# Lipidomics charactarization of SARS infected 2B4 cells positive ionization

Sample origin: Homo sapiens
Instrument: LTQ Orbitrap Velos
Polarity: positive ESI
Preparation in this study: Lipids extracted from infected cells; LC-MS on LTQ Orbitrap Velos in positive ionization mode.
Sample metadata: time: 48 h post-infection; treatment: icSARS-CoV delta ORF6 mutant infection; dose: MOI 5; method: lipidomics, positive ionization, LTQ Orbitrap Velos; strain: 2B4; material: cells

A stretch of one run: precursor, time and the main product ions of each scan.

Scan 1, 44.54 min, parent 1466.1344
[705.677, 6]; [706.600, 100]; [720.609, 11]; [732.615, 24]; [734.595, 15]; [748.688, 4]; [760.610, 86]; [761.627, 10]; [774.599, 14]; [943.666, 13]
[944.678, 7]; [1407.191, 6]

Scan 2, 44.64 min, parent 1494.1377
[732.634, 6]; [733.609, 11]; [734.597, 87]; [748.588, 12]; [760.586, 100]; [761.555, 12]; [762.603, 6]; [774.588, 16]; [917.636, 6]; [943.661, 5]
[1435.198, 7]

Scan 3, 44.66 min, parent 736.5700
[184.043, 100]; [185.022, 31]; [186.018, 13]

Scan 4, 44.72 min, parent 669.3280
[277.281, 8]; [295.307, 82]; [340.042, 26]; [652.298, 100]

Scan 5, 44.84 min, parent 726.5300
[337.259, 20]; [339.351, 4]; [361.283, 8]; [362.278, 13]; [363.309, 31]; [364.271, 91]; [365.265, 45]; [366.270, 24]; [388.282, 20]; [390.281, 100]
[585.583, 93]; [708.583, 38]

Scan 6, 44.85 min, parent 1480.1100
[693.690, 16]; [706.538, 15]; [718.674, 49]; [719.683, 85]; [720.621, 100]; [732.682, 39]; [733.689, 20]; [734.653, 36]; [746.693, 20]; [748.635, 23]
[760.656, 90]; [761.609, 72]; [762.728, 53]; [774.717, 23]; [775.730, 13]; [776.732, 16]; [944.879, 11]; [1421.187, 22]

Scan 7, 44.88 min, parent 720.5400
[184.020, 14]; [577.560, 10]; [578.602, 15]; [579.552, 100]

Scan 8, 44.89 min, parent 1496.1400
[733.773, 5]; [734.625, 58]; [735.606, 74]; [736.601, 49]; [748.719, 8]; [749.598, 13]; [750.652, 6]; [760.587, 54]; [761.606, 100]; [762.622, 58]
[763.573, 5]; [774.714, 9]; [775.653, 13]; [776.770, 10]; [918.819, 4]; [944.651, 5]; [945.791, 5]; [1437.104, 9]

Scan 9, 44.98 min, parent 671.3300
[277.310, 6]; [295.298, 48]; [296.281, 24]; [297.346, 24]; [340.073, 9]; [340.987, 5]; [342.000, 11]; [654.240, 100]

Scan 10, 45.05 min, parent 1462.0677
[577.777, 52]; [603.642, 45]; [692.723, 30]; [704.789, 43]; [706.660, 66]; [718.672, 100]; [730.663, 35]; [732.712, 84]; [734.729, 23]; [744.653, 90]
[745.408, 23]; [746.638, 33]; [758.700, 39]; [770.766, 34]; [884.712, 26]; [885.972, 24]; [941.773, 26]; [1451.002, 42]

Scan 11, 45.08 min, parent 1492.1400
[706.607, 16]; [732.600, 100]; [734.670, 6]; [746.626, 11]; [758.626, 9]; [760.601, 81]; [774.626, 16]; [786.637, 16]; [943.676, 8]; [1433.073, 7]

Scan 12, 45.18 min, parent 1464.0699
[605.621, 7]; [703.729, 21]; [704.623, 82]; [706.738, 15]; [716.573, 9]; [718.696, 15]; [720.758, 13]; [730.659, 13]; [732.558, 61]; [734.562, 15]
[746.136, 8]; [746.791, 32]; [748.669, 8]; [758.634, 11]; [760.659, 100]; [761.604, 30]; [943.625, 38]; [944.821, 53]

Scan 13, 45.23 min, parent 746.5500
[184.021, 11]; [603.589, 9]; [604.633, 14]; [605.556, 100]; [606.196, 5]

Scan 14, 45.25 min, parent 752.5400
[359.226, 6]; [360.254, 11]; [361.257, 9]; [363.273, 16]; [364.247, 16]; [365.250, 23]; [366.246, 11]; [387.283, 5]; [388.302, 10]; [389.301, 8]
[390.273, 54]; [391.289, 10]; [392.287, 29]; [393.284, 40]; [394.275, 24]; [611.561, 100]; [734.539, 28]

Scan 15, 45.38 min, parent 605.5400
[135.053, 9]; [149.103, 7]; [151.162, 6]; [163.110, 4]; [165.127, 5]; [247.224, 18]; [248.212, 16]; [249.197, 7]; [265.236, 100]; [266.236, 83]
[267.236, 29]; [321.274, 21]; [322.253, 19]; [323.273, 9]; [530.550, 17]; [531.544, 19]; [548.550, 4]; [549.421, 11]

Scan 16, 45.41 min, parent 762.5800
[184.030, 100]; [185.021, 30]; [186.029, 11]; [378.288, 6]

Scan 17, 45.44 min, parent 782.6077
[184.017, 99]; [599.528, 18]; [641.596, 8]; [723.526, 100]

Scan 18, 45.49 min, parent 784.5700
[183.997, 100]; [184.993, 7]; [600.540, 6]; [724.527, 33]; [725.514, 16]

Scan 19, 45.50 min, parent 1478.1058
[692.663, 13]; [718.625, 100]; [732.612, 15]; [734.643, 8]; [744.701, 11]; [760.611, 74]; [761.625, 6]; [774.701, 14]; [786.688, 11]; [901.650, 5]
[943.758, 10]; [1419.254, 8]

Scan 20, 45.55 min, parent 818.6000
[184.032, 100]; [550.357, 10]; [633.613, 15]; [677.598, 36]; [758.586, 7]; [759.579, 11]

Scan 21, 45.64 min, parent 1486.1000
[577.428, 34]; [627.568, 15]; [692.660, 51]; [704.780, 24]; [718.685, 93]; [742.601, 25]; [756.381, 13]; [758.857, 24]; [766.872, 13]; [768.630, 100]
[770.517, 20]; [782.726, 38]; [784.619, 30]; [794.558, 48]; [795.902, 17]; [796.755, 29]; [808.842, 29]; [1468.158, 21]

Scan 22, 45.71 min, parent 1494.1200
[732.593, 6]; [733.704, 14]; [734.633, 82]; [748.629, 11]; [760.615, 100]; [761.643, 14]; [762.611, 6]; [774.664, 16]; [917.782, 6]; [943.733, 10]
[944.777, 7]; [1435.170, 8]

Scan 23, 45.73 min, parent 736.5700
[184.038, 100]; [185.023, 32]; [186.023, 14]; [378.253, 6]

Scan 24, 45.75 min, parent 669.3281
[277.238, 8]; [295.245, 81]; [339.991, 27]; [613.519, 6]; [652.261, 100]

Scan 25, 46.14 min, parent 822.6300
[184.011, 100]; [184.968, 9]; [639.536, 4]; [681.607, 18]; [763.554, 11]

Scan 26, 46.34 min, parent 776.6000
[184.038, 100]; [185.029, 32]; [186.021, 11]; [385.266, 6]; [387.274, 27]; [390.275, 73]; [392.290, 16]; [418.305, 7]; [591.578, 7]; [635.575, 8]
[758.595, 15]

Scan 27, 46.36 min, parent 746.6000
[184.028, 100]; [185.019, 18]; [186.015, 6]; [603.583, 4]; [604.597, 7]; [605.593, 57]

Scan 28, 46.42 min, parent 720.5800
[184.048, 100]; [185.025, 20]; [185.995, 7]; [579.586, 14]

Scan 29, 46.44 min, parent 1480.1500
[718.622, 53]; [719.622, 99]; [720.606, 74]; [732.598, 11]; [733.727, 11]; [734.628, 24]; [735.600, 19]; [736.610, 12]; [744.724, 12]; [745.628, 17]
[746.595, 18]; [748.600, 7]; [760.658, 67]; [761.631, 100]; [762.623, 64]; [774.640, 20]; [775.583, 14]; [1421.161, 19]

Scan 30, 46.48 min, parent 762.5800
[184.018, 100]; [185.019, 28]; [186.023, 11]

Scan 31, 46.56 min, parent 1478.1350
[718.599, 92]; [732.614, 14]; [734.658, 18]; [744.619, 20]; [760.602, 100]; [774.629, 15]; [943.781, 8]; [1419.195, 9]

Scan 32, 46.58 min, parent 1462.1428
[718.630, 90]; [719.648, 89]; [732.618, 14]; [733.648, 10]; [744.647, 96]; [745.659, 100]; [758.663, 14]; [759.651, 16]; [901.664, 6]; [902.710, 6]
[927.710, 6]; [928.698, 8]; [1404.145, 11]

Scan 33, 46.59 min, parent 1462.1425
[718.596, 96]; [732.618, 13]; [744.639, 100]; [758.664, 15]; [901.703, 7]; [927.741, 8]; [1403.260, 5]

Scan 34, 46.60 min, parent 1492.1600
[718.615, 81]; [732.585, 26]; [744.591, 28]; [745.676, 9]; [746.674, 19]; [747.628, 13]; [748.689, 25]; [758.633, 5]; [760.636, 19]; [774.621, 100]
[788.594, 10]; [957.722, 8]; [1433.190, 9]

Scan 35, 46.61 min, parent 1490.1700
[718.707, 5]; [719.734, 6]; [720.686, 6]; [744.633, 85]; [745.632, 100]; [746.639, 92]; [758.707, 13]; [759.658, 15]; [760.649, 14]; [770.709, 6]
[771.690, 9]; [772.723, 7]; [927.718, 6]; [928.690, 7]; [929.714, 5]; [1431.134, 9]

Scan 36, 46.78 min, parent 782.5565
[184.056, 29]; [599.552, 9]; [627.575, 100]; [641.591, 7]; [723.507, 49]

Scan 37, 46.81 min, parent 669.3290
[277.234, 9]; [295.230, 79]; [339.976, 30]; [613.471, 14]; [652.258, 100]

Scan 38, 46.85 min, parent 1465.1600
[718.647, 52]; [719.643, 68]; [720.639, 33]; [721.638, 17]; [732.656, 9]; [733.722, 12]; [734.652, 5]; [744.656, 19]; [745.671, 33]; [746.667, 100]
[747.667, 91]; [759.691, 5]; [760.666, 14]; [761.687, 11]; [902.709, 8]; [929.834, 5]; [930.825, 5]; [1406.167, 10]

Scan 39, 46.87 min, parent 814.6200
[184.032, 100]; [185.015, 24]; [186.010, 7]; [629.601, 16]; [755.573, 5]

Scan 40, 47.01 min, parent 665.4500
[552.390, 6]; [553.392, 13]; [608.533, 24]; [609.418, 100]

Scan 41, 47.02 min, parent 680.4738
[184.100, 6]; [324.322, 7]; [535.607, 6]; [557.484, 11]; [568.407, 9]; [623.445, 22]; [624.431, 100]; [625.294, 4]; [662.489, 19]; [663.404, 25]

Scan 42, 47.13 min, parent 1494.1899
[718.605, 5]; [719.609, 12]; [720.640, 19]; [734.599, 25]; [745.685, 7]; [746.659, 78]; [747.656, 100]; [748.645, 76]; [749.643, 11]; [760.636, 33]
[761.652, 21]; [762.658, 16]; [774.626, 18]; [775.668, 12]; [776.655, 10]; [930.721, 9]; [931.721, 9]; [1435.173, 11]

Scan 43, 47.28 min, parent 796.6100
[184.015, 100]; [185.012, 9]; [655.602, 14]; [737.545, 12]

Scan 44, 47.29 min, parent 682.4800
[264.333, 81]; [266.280, 10]; [283.342, 5]; [345.331, 10]; [490.594, 5]; [502.488, 100]; [504.542, 11]; [520.592, 47]; [536.559, 53]; [558.622, 24]
[594.942, 5]; [626.356, 7]; [664.748, 8]; [665.548, 18]; [673.684, 14]

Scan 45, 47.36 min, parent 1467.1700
[718.730, 8]; [719.662, 12]; [720.640, 81]; [721.629, 72]; [722.561, 9]; [734.650, 13]; [735.644, 12]; [746.662, 80]; [747.658, 100]; [748.677, 20]
[749.719, 9]; [760.646, 16]; [761.697, 16]; [903.724, 7]; [904.789, 7]; [929.711, 6]; [930.695, 9]; [1408.201, 11]

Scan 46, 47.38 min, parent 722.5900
[184.023, 100]; [185.016, 33]; [186.040, 13]; [663.485, 29]

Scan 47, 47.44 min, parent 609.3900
[355.068, 24]; [496.315, 4]; [497.298, 9]; [552.406, 24]; [553.350, 100]; [554.061, 4]

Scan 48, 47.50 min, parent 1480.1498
[718.641, 7]; [719.675, 12]; [720.630, 100]; [734.617, 42]; [746.659, 47]; [747.612, 7]; [748.653, 12]; [760.627, 78]; [761.615, 14]; [762.634, 8]
[774.653, 15]; [917.765, 4]; [943.729, 10]; [1421.217, 11]

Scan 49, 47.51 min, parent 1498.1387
[720.661, 18]; [721.901, 21]; [722.728, 93]; [735.736, 48]; [736.541, 73]; [747.783, 60]; [748.731, 75]; [749.672, 100]; [750.786, 81]; [762.766, 24]
[777.768, 34]; [780.676, 28]; [794.842, 60]; [795.681, 47]; [935.837, 19]; [962.089, 38]; [978.727, 24]; [1439.410, 36]

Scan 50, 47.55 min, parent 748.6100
[184.054, 100]; [185.057, 28]; [186.068, 11]

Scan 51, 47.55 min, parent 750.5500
[95.085, 4]; [119.084, 5]; [184.072, 100]; [185.076, 38]; [186.076, 36]; [187.080, 7]; [266.281, 5]; [361.273, 5]; [364.258, 8]; [387.286, 20]

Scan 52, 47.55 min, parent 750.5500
[184.035, 22]; [185.057, 10]; [186.067, 9]; [359.247, 14]; [361.302, 15]; [364.280, 100]; [387.301, 50]; [390.299, 73]; [392.304, 50]; [609.567, 18]
[732.571, 36]

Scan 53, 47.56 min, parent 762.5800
[184.038, 100]; [185.028, 31]; [186.039, 12]

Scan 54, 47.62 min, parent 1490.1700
[718.619, 8]; [720.724, 8]; [744.625, 67]; [745.747, 4]; [746.631, 100]; [747.249, 5]; [758.718, 12]; [760.687, 13]; [770.629, 7]; [772.659, 17]
[927.694, 8]; [929.789, 4]; [1431.245, 6]

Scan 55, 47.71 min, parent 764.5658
[184.020, 27]; [185.069, 9]; [186.052, 7]; [373.380, 6]; [378.305, 100]; [387.375, 35]; [392.392, 16]; [404.295, 12]; [406.339, 8]; [579.595, 6]
[623.567, 46]; [663.547, 11]; [746.657, 22]

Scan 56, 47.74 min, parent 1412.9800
[692.588, 63]; [693.771, 82]; [694.768, 12]; [706.651, 8]; [707.544, 13]; [720.726, 100]; [721.716, 47]; [722.600, 5]; [734.691, 12]; [795.793, 4]

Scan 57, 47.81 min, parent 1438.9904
[692.683, 4]; [693.663, 5]; [718.621, 63]; [719.708, 51]; [720.656, 81]; [721.662, 100]; [732.706, 7]; [733.712, 12]; [734.738, 10]; [735.687, 10]
[746.692, 4]; [747.727, 6]; [901.735, 5]; [902.778, 4]; [904.771, 7]; [1380.276, 10]

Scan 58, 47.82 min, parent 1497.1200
[721.689, 43]; [722.769, 18]; [723.741, 13]; [736.607, 17]; [746.595, 14]; [747.674, 65]; [748.639, 96]; [749.695, 100]; [750.645, 55]; [751.633, 16]
[761.703, 23]; [762.660, 15]; [763.590, 40]; [764.658, 16]; [776.113, 15]; [776.739, 22]; [777.753, 14]; [1438.212, 29]

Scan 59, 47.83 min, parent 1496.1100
[720.737, 18]; [721.703, 34]; [722.743, 15]; [735.673, 22]; [746.728, 31]; [747.693, 75]; [748.691, 100]; [749.625, 66]; [750.668, 35]; [760.629, 10]
[761.833, 28]; [762.724, 19]; [763.790, 14]; [774.747, 14]; [775.742, 25]; [931.773, 9]; [932.896, 10]; [1437.356, 16]

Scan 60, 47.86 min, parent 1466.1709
[720.614, 83]; [734.626, 15]; [746.598, 100]; [747.625, 7]; [760.625, 15]; [903.644, 8]; [929.672, 8]; [1407.184, 7]
